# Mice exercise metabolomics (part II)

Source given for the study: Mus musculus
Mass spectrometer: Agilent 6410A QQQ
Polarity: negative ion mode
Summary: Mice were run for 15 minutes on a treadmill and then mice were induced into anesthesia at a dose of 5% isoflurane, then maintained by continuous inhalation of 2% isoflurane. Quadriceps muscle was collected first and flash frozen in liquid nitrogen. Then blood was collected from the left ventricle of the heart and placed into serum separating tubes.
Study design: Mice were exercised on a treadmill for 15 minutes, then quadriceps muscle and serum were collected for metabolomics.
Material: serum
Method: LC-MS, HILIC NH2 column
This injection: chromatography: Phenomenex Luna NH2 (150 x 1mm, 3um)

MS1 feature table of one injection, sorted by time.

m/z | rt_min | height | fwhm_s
327.020 | 10.77 | 1.6e3 | 21
136.893 | 10.77 | 1.1e3 | 45
180.994 | 10.78 | 9.7e2 | 32
150.890 | 10.80 | 1.1e3 | 12
487.292 | 10.80 | 9.8e2 | 19
168.840 | 10.80 | 9.4e2 | 9
312.911 | 10.83 | 1.2e3 | 13
880.022 | 10.83 | 1.1e3 | 142
271.159 | 10.83 | 8.1e2 | 59
121.031 | 10.85 | 1.0e3 | 87
705.994 | 10.85 | 1.0e3 | 19
258.920 | 10.88 | 1.6e3 | 7
176.988 | 10.88 | 1.4e3 | 11
227.202 | 10.90 | 1.1e3 | 74
159.845 | 10.90 | 9.1e2 | 10
317.092 | 10.90 | 8.8e2 | 26
194.907 | 10.92 | 1.1e3 | 8
192.071 | 10.92 | 8.8e2 | 113
219.845 | 10.93 | 7.4e2 | 29
174.956 | 10.97 | 1.2e3 | 53
341.037 | 10.98 | 8.0e2 | 9
336.897 | 10.98 | 7.6e2 | 17
169.835 | 10.98 | 7.5e2 | 41
199.170 | 10.98 | 7.5e2 | 26
152.940 | 11.00 | 1.0e3 | 66
174.059 | 11.00 | 9.6e2 | 24
150.888 | 11.00 | 9.2e2 | 28
334.150 | 11.03 | 7.4e2 | 19
176.985 | 11.05 | 1.4e3 | 83
234.924 | 11.05 | 1.3e3 | 43
94.927 | 11.05 | 1.2e3 | 76
250.042 | 11.05 | 1.0e3 | 4
201.803 | 11.05 | 8.5e2 | 24
159.848 | 11.07 | 1.2e3 | 28
253.017 | 11.07 | 8.2e2 | 6
330.918 | 11.08 | 1.1e3 | 15
161.841 | 11.08 | 1.1e3 | 27
327.018 | 11.10 | 1.4e3 | 18
152.885 | 11.10 | 8.9e2 | 19
209.066 | 11.10 | 8.9e2 | 18
252.982 | 11.10 | 8.1e2 | 9
233.926 | 11.12 | 1.1e3 | 40
192.067 | 11.12 | 7.7e2 | 10
417.074 | 11.13 | 1.5e3 | 50
329.092 | 11.15 | 1.1e3 | 22
277.054 | 11.15 | 7.8e2 | 41
232.999 | 11.17 | 1.2e3 | 27
341.034 | 11.18 | 1.2e3 | 15
115.079 | 11.18 | 1.1e3 | 20
116.967 | 11.20 | 1.2e3 | 47
388.137 | 11.20 | 9.8e2 | 8
503.276 | 11.20 | 8.8e2 | 31
332.081 | 11.20 | 7.7e2 | 7
136.937 | 11.22 | 1.2e3 | 79
486.252 | 11.22 | 9.0e2 | 10
235.183 | 11.22 | 7.5e2 | 28
171.138 | 11.23 | 1.2e3 | 17
271.089 | 11.23 | 1.0e3 | 6
280.985 | 11.23 | 9.9e2 | 26
174.832 | 11.25 | 8.4e2 | 27
330.084 | 11.27 | 1.4e3 | 8
230.988 | 11.27 | 9.2e2 | 17
297.824 | 11.27 | 7.6e2 | 15
129.094 | 11.27 | 7.6e2 | 25
250.043 | 11.28 | 1.1e3 | 20
327.021 | 11.30 | 1.4e3 | 21
329.097 | 11.30 | 1.1e3 | 37
134.974 | 11.30 | 7.7e2 | 5
152.941 | 11.30 | 7.6e2 | 10
234.926 | 11.32 | 1.2e3 | 16
253.017 | 11.32 | 8.2e2 | 13
316.065 | 11.33 | 1.5e3 | 109
250.983 | 11.35 | 1.9e3 | 112
161.843 | 11.37 | 1.6e3 | 95
208.072 | 11.37 | 1.5e3 | 75
136.891 | 11.37 | 1.2e3 | 44
262.066 | 11.37 | 8.1e2 | 29
209.936 | 11.38 | 1.5e3 | 52
472.249 | 11.38 | 8.4e2 | 25
177.035 | 11.42 | 8.7e2 | 19
330.081 | 11.43 | 1.6e3 | 59
234.922 | 11.43 | 1.5e3 | 13
339.036 | 11.45 | 2.0e3 | 114
256.239 | 11.45 | 1.3e3 | 38
288.070 | 11.47 | 1.2e3 | 24
195.033 | 11.48 | 1.0e3 | 6
199.170 | 11.48 | 7.9e2 | 20
232.997 | 11.50 | 1.0e3 | 11
333.104 | 11.52 | 8.3e2 | 16
258.926 | 11.55 | 1.8e3 | 7
234.925 | 11.55 | 1.3e3 | 10
515.281 | 11.55 | 8.2e2 | 12
262.058 | 11.55 | 7.7e2 | 10
251.036 | 11.55 | 7.6e2 | 8
487.287 | 11.57 | 1.6e3 | 84
503.270 | 11.57 | 1.0e3 | 26
501.267 | 11.57 | 9.0e2 | 6
235.183 | 11.57 | 7.7e2 | 29
276.050 | 11.58 | 1.4e3 | 11
174.835 | 11.58 | 8.7e2 | 20
255.823 | 11.60 | 1.1e3 | 33
161.846 | 11.62 | 1.2e3 | 9
347.096 | 11.62 | 9.4e2 | 10
171.141 | 11.63 | 1.3e3 | 11
347.090 | 11.63 | 1.2e3 | 45
288.070 | 11.63 | 1.2e3 | 25
136.891 | 11.65 | 1.1e3 | 10
304.065 | 11.65 | 9.8e2 | 98
192.072 | 11.65 | 8.1e2 | 19
152.941 | 11.67 | 1.0e3 | 23
219.846 | 11.67 | 9.6e2 | 4
330.921 | 11.68 | 1.2e3 | 78
174.956 | 11.68 | 1.1e3 | 23
317.095 | 11.68 | 9.3e2 | 13
134.866 | 11.70 | 1.4e3 | 6
503.277 | 11.70 | 8.5e2 | 14
255.826 | 11.72 | 9.0e2 | 13
390.134 | 11.72 | 7.4e2 | 38
176.049 | 11.73 | 1.2e3 | 10
180.995 | 11.73 | 7.8e2 | 6
326.031 | 11.75 | 1.1e3 | 28
285.099 | 11.77 | 2.0e3 | 11
515.287 | 11.77 | 8.7e2 | 8
177.040 | 11.78 | 7.9e2 | 7
132.870 | 11.80 | 1.2e3 | 59
275.056 | 11.80 | 8.0e2 | 16
170.835 | 11.82 | 2.2e3 | 148
503.270 | 11.82 | 1.3e3 | 7
486.252 | 11.82 | 7.9e2 | 45
211.067 | 11.83 | 7.6e2 | 8
136.891 | 11.85 | 1.4e3 | 101
341.034 | 11.85 | 1.0e3 | 35
880.023 | 11.85 | 9.8e2 | 212
312.909 | 11.87 | 1.9e3 | 37
233.924 | 11.88 | 1.4e3 | 14
262.058 | 11.88 | 7.6e2 | 9
415.177 | 11.88 | 7.6e2 | 16
417.070 | 11.90 | 1.1e3 | 6
472.253 | 11.90 | 8.0e2 | 33
806.989 | 11.93 | 1.1e3 | 278
130.994 | 11.93 | 1.1e3 | 30
271.090 | 11.93 | 9.2e2 | 14
172.834 | 11.95 | 1.9e3 | 46
290.067 | 11.95 | 8.7e2 | 19
211.933 | 11.95 | 7.5e2 | 25
172.832 | 11.97 | 1.7e3 | 15
174.958 | 11.97 | 1.4e3 | 46
292.894 | 11.97 | 8.6e2 | 22
329.094 | 11.98 | 1.1e3 | 56
180.991 | 11.98 | 7.8e2 | 60
364.893 | 11.98 | 7.6e2 | 24
196.995 | 11.98 | 7.4e2 | 16
129.096 | 11.98 | 7.4e2 | 13
255.824 | 12.00 | 1.4e3 | 32
341.035 | 12.00 | 1.0e3 | 16
209.066 | 12.00 | 8.3e2 | 39
177.038 | 12.02 | 9.0e2 | 19
331.107 | 12.03 | 1.8e3 | 63
417.076 | 12.03 | 1.1e3 | 8
250.043 | 12.03 | 1.1e3 | 40
176.985 | 12.03 | 1.1e3 | 30
230.988 | 12.03 | 8.2e2 | 38
276.053 | 12.05 | 1.4e3 | 37
192.069 | 12.05 | 8.1e2 | 7
171.140 | 12.07 | 1.4e3 | 67
314.907 | 12.07 | 1.0e3 | 26
489.279 | 12.07 | 1.0e3 | 55
285.102 | 12.08 | 2.1e3 | 84
388.133 | 12.10 | 1.3e3 | 149
444.244 | 12.10 | 8.6e2 | 30
136.937 | 12.12 | 1.2e3 | 27
174.832 | 12.13 | 9.6e2 | 49
317.096 | 12.13 | 8.8e2 | 12
121.033 | 12.13 | 7.5e2 | 8
173.959 | 12.15 | 1.0e3 | 112
174.060 | 12.15 | 7.9e2 | 18
289.099 | 12.15 | 7.9e2 | 7
234.924 | 12.17 | 2.1e3 | 43
417.072 | 12.17 | 1.2e3 | 25
169.835 | 12.17 | 8.3e2 | 27
271.086 | 12.17 | 7.8e2 | 29
488.284 | 12.17 | 7.6e2 | 10
332.094 | 12.17 | 7.6e2 | 6
347.095 | 12.18 | 1.2e3 | 14
330.976 | 12.18 | 8.7e2 | 7
310.903 | 12.18 | 7.4e2 | 25
252.983 | 12.22 | 8.6e2 | 6
276.049 | 12.23 | 1.5e3 | 15
503.273 | 12.23 | 1.4e3 | 47
364.888 | 12.23 | 9.1e2 | 9
212.930 | 12.23 | 8.2e2 | 36
250.047 | 12.23 | 7.8e2 | 11
331.106 | 12.25 | 1.7e3 | 48
389.120 | 12.25 | 8.8e2 | 37
132.871 | 12.27 | 1.5e3 | 29
201.804 | 12.27 | 1.0e3 | 65
271.159 | 12.27 | 8.7e2 | 25
287.911 | 12.30 | 1.4e3 | 22
501.264 | 12.30 | 1.0e3 | 94
331.109 | 12.32 | 1.3e3 | 10
513.292 | 12.32 | 9.5e2 | 63
367.063 | 12.33 | 7.7e2 | 12
235.182 | 12.33 | 7.6e2 | 9
192.072 | 12.35 | 9.9e2 | 23
257.820 | 12.37 | 1.7e3 | 55
347.090 | 12.37 | 1.3e3 | 13
199.171 | 12.37 | 8.1e2 | 14
129.093 | 12.37 | 7.5e2 | 18
330.082 | 12.38 | 1.4e3 | 11
341.037 | 12.38 | 1.1e3 | 16
289.910 | 12.38 | 9.4e2 | 24
173.957 | 12.40 | 1.1e3 | 6
130.997 | 12.40 | 7.7e2 | 13
159.846 | 12.42 | 1.6e3 | 49
196.905 | 12.42 | 8.3e2 | 10
390.130 | 12.42 | 7.5e2 | 21
176.047 | 12.45 | 1.7e3 | 137
172.834 | 12.47 | 1.9e3 | 150
330.078 | 12.50 | 1.3e3 | 6
330.922 | 12.50 | 1.3e3 | 19
326.027 | 12.50 | 1.1e3 | 50
159.845 | 12.52 | 1.5e3 | 10
470.257 | 12.53 | 1.5e3 | 125
366.890 | 12.53 | 7.5e2 | 16
276.050 | 12.55 | 1.3e3 | 11
173.960 | 12.55 | 1.2e3 | 16
219.847 | 12.55 | 1.1e3 | 82
256.240 | 12.55 | 9.4e2 | 9
211.933 | 12.57 | 9.9e2 | 33
461.265 | 12.57 | 8.5e2 | 10
513.298 | 12.57 | 8.4e2 | 18
230.986 | 12.57 | 8.1e2 | 8
250.045 | 12.57 | 8.0e2 | 5
417.075 | 12.58 | 1.3e3 | 11
661.372 | 12.58 | 8.3e2 | 80
255.824 | 12.60 | 1.4e3 | 42
196.902 | 12.62 | 1.0e3 | 40
488.280 | 12.65 | 9.1e2 | 11
513.289 | 12.65 | 7.9e2 | 9
163.842 | 12.65 | 7.8e2 | 22
289.097 | 12.65 | 7.8e2 | 12
529.292 | 12.67 | 9.9e2 | 52
304.066 | 12.67 | 8.2e2 | 22
211.062 | 12.68 | 8.4e2 | 21
169.835 | 12.68 | 8.2e2 | 51
214.916 | 12.70 | 1.3e3 | 41
252.981 | 12.70 | 1.0e3 | 5
174.833 | 12.70 | 9.6e2 | 26
461.273 | 12.70 | 9.1e2 | 36
129.093 | 12.70 | 8.0e2 | 30
136.937 | 12.72 | 1.4e3 | 40
159.847 | 12.73 | 1.9e3 | 85
287.914 | 12.73 | 1.8e3 | 35
143.109 | 12.73 | 1.8e3 | 98
134.867 | 12.73 | 1.7e3 | 98
330.082 | 12.73 | 1.1e3 | 63
329.095 | 12.73 | 1.1e3 | 30
330.975 | 12.73 | 8.3e2 | 22
130.994 | 12.73 | 8.1e2 | 31
168.838 | 12.75 | 1.7e3 | 141
341.036 | 12.75 | 1.2e3 | 18
417.071 | 12.75 | 1.2e3 | 25
288.071 | 12.75 | 1.1e3 | 35
227.203 | 12.80 | 8.9e2 | 45
317.095 | 12.80 | 8.8e2 | 12
199.172 | 12.80 | 7.8e2 | 48
334.150 | 12.82 | 8.2e2 | 9
263.056 | 12.83 | 1.2e3 | 26
195.035 | 12.85 | 1.6e3 | 115
252.980 | 12.85 | 1.1e3 | 10
515.284 | 12.85 | 9.6e2 | 82
339.035 | 12.88 | 2.3e3 | 151
177.039 | 12.88 | 9.8e2 | 4
314.908 | 12.90 | 1.0e3 | 36
211.934 | 12.90 | 1.0e3 | 10
288.067 | 12.95 | 9.8e2 | 20
347.093 | 12.95 | 8.8e2 | 9
221.842 | 12.95 | 8.4e2 | 6
326.029 | 12.97 | 1.3e3 | 27
312.909 | 12.98 | 2.2e3 | 85
330.922 | 12.98 | 1.4e3 | 35
257.821 | 13.00 | 1.7e3 | 39
461.274 | 13.00 | 9.9e2 | 8
513.294 | 13.00 | 8.2e2 | 32
250.042 | 13.00 | 7.6e2 | 8
289.911 | 13.02 | 1.1e3 | 25
208.072 | 13.03 | 1.3e3 | 59
347.089 | 13.03 | 8.5e2 | 14
164.838 | 13.05 | 1.3e3 | 167
256.237 | 13.05 | 1.2e3 | 99
461.268 | 13.08 | 9.1e2 | 16
705.995 | 13.08 | 8.5e2 | 13
171.141 | 13.10 | 1.5e3 | 93
227.205 | 13.10 | 1.1e3 | 27
116.965 | 13.10 | 7.5e2 | 16
331.104 | 13.13 | 1.5e3 | 11
314.907 | 13.13 | 1.1e3 | 18
316.065 | 13.13 | 9.1e2 | 36
115.079 | 13.15 | 1.2e3 | 27
472.249 | 13.18 | 7.8e2 | 34
250.981 | 13.22 | 1.7e3 | 13
214.916 | 13.22 | 1.4e3 | 34
211.934 | 13.22 | 1.3e3 | 38
250.044 | 13.23 | 8.3e2 | 26
329.093 | 13.23 | 7.5e2 | 10
327.019 | 13.27 | 1.8e3 | 106
310.903 | 13.28 | 1.7e3 | 41
330.920 | 13.28 | 1.1e3 | 9
219.845 | 13.30 | 9.3e2 | 9
193.057 | 13.32 | 1.4e3 | 31
255.822 | 13.33 | 1.6e3 | 5
515.280 | 13.33 | 9.3e2 | 37
505.275 | 13.33 | 8.5e2 | 45
270.898 | 13.37 | 7.4e2 | 15
173.959 | 13.38 | 1.1e3 | 59
288.068 | 13.38 | 7.7e2 | 10
161.844 | 13.40 | 2.0e3 | 106
261.060 | 13.40 | 1.9e3 | 50
163.841 | 13.40 | 9.2e2 | 28
311.908 | 13.40 | 8.5e2 | 13
121.032 | 13.42 | 8.8e2 | 23
449.290 | 13.42 | 7.4e2 | 63
250.984 | 13.45 | 1.8e3 | 34
330.926 | 13.45 | 1.2e3 | 5
141.021 | 13.45 | 9.0e2 | 6
529.292 | 13.45 | 7.9e2 | 11
488.283 | 13.47 | 9.8e2 | 79
209.068 | 13.47 | 9.7e2 | 41
212.931 | 13.48 | 1.2e3 | 40
141.017 | 13.53 | 1.2e3 | 5
806.997 | 13.53 | 8.1e2 | 13
255.827 | 13.55 | 1.9e3 | 15
310.906 | 13.57 | 1.9e3 | 20
289.910 | 13.57 | 1.3e3 | 10
276.049 | 13.57 | 7.6e2 | 6
257.821 | 13.58 | 2.0e3 | 45
501.266 | 13.60 | 1.3e3 | 61
248.047 | 13.60 | 1.2e3 | 23
330.922 | 13.60 | 1.2e3 | 10
201.809 | 13.60 | 7.5e2 | 11
326.029 | 13.62 | 8.2e2 | 14
132.870 | 13.63 | 1.7e3 | 94
720.063 | 13.63 | 8.9e2 | 8
433.296 | 13.65 | 1.3e3 | 75
576.031 | 13.65 | 1.1e3 | 10
212.932 | 13.65 | 1.1e3 | 28
227.205 | 13.65 | 8.4e2 | 5
201.805 | 13.67 | 8.6e2 | 41
199.171 | 13.67 | 8.4e2 | 26
174.958 | 13.70 | 2.3e3 | 131
214.916 | 13.70 | 1.6e3 | 27
115.078 | 13.70 | 1.0e3 | 32
256.239 | 13.73 | 1.3e3 | 53
259.816 | 13.73 | 9.9e2 | 9
326.025 | 13.73 | 8.3e2 | 12
255.823 | 13.75 | 2.0e3 | 21
169.838 | 13.75 | 8.1e2 | 6
517.273 | 13.75 | 7.7e2 | 27
347.086 | 13.78 | 7.6e2 | 10
449.294 | 13.78 | 7.6e2 | 11
290.910 | 13.80 | 1.2e3 | 68
311.909 | 13.80 | 9.5e2 | 16
327.020 | 13.82 | 1.6e3 | 32
212.929 | 13.82 | 1.2e3 | 12
136.890 | 13.82 | 9.3e2 | 6
219.848 | 13.83 | 1.6e3 | 49
208.071 | 13.83 | 1.1e3 | 12
221.844 | 13.83 | 1.0e3 | 56
330.923 | 13.85 | 1.3e3 | 23
263.058 | 13.85 | 9.1e2 | 36
173.960 | 13.87 | 1.4e3 | 36
194.908 | 13.90 | 2.1e3 | 32
366.888 | 13.90 | 1.6e3 | 67
211.937 | 13.93 | 1.1e3 | 12
174.836 | 13.93 | 8.9e2 | 20
396.867 | 13.93 | 7.4e2 | 58
312.910 | 13.95 | 2.1e3 | 50
136.939 | 13.95 | 1.9e3 | 77
449.290 | 13.97 | 8.4e2 | 12
637.351 | 13.98 | 8.6e2 | 59
268.904 | 14.00 | 1.8e3 | 53
196.905 | 14.00 | 1.4e3 | 85
504.283 | 14.00 | 8.1e2 | 30
489.281 | 14.02 | 1.8e3 | 187
366.893 | 14.02 | 1.6e3 | 17
705.992 | 14.02 | 9.2e2 | 53
488.286 | 14.03 | 1.2e3 | 67
141.021 | 14.03 | 7.7e2 | 6
263.060 | 14.03 | 7.6e2 | 9
255.827 | 14.05 | 2.1e3 | 32
285.102 | 14.05 | 1.4e3 | 11
341.037 | 14.05 | 8.2e2 | 27
221.848 | 14.07 | 1.2e3 | 18
272.888 | 14.07 | 1.1e3 | 49
248.051 | 14.07 | 1.1e3 | 12
314.913 | 14.07 | 9.3e2 | 12
313.914 | 14.07 | 7.4e2 | 30
219.852 | 14.08 | 1.5e3 | 18
311.915 | 14.08 | 8.5e2 | 6
274.057 | 14.10 | 1.4e3 | 11
